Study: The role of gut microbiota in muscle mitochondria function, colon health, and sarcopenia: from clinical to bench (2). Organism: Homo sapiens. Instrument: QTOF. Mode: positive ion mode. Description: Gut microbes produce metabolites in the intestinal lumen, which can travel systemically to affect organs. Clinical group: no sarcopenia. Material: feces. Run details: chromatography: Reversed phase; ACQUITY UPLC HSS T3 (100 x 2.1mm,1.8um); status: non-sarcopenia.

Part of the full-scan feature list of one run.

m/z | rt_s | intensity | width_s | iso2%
360.2 | 367 | 4.2e2 | 21 | -
241.2 | 368 | 5.1e2 | 14 | -
247.2 | 368 | 4.2e2 | 5 | -
309.2 | 368 | 6.6e2 | 7 | -
378.3 | 368 | 5.2e2 | 7 | -
130.2 | 368 | 4.9e2 | 40 | -
330.3 | 368 | 4.6e2 | 5 | -
251.2 | 368 | 2.7e2 | 4 | -
476.1 | 369 | 9.2e2 | 3 | -
363.2 | 369 | 7.6e2 | 4 | -
263.2 | 369 | 4.7e2 | 17 | -
235.1 | 369 | 3.1e2 | 7 | -
323.2 | 369 | 7.1e2 | 4 | -
283.2 | 369 | 4.8e2 | 21 | -
483.1 | 369 | 4.5e2 | 3 | -
341.2 | 369 | 3.0e2 | 11 | -
293.2 | 370 | 4.2e2 | 21 | -
595.3 | 370 | 3.5e2 | 6 | -
267.2 | 370 | 3.4e2 | 4 | -
265.2 | 370 | 6.9e2 | 4 | -
593.3 | 370 | 6.4e2 | 8 | -
187.1 | 370 | 2.6e2 | 3 | -
394.3 | 371 | 4.8e2 | 2 | -
373.3 | 371 | 4.4e2 | 3 | -
430.3 | 371 | 3.6e2 | 2 | -
591.3 | 371 | 1.2e3 | 10 | -
287.1 | 373 | 4.3e2 | 4 | -
306.1 | 373 | 4.9e2 | 3 | -
613.2 | 373 | 3.5e2 | 2 | -
222.2 | 374 | 1.3e3 | 6 | -
385.1 | 374 | 4.4e2 | 3 | -
419.1 | 374 | 4.0e2 | 2 | -
302.2 | 375 | 6.9e2 | 3 | -
145.1 | 375 | 5.5e2 | 6 | -
461.3 | 375 | 5.5e2 | 2 | -
323.2 | 375 | 7.2e2 | 6 | -
361.2 | 375 | 5.2e2 | 2 | -
335.2 | 376 | 8.6e2 | 55 | -
331.1 | 376 | 6.7e2 | 2 | -
250.1 | 376 | 4.0e2 | 2 | -
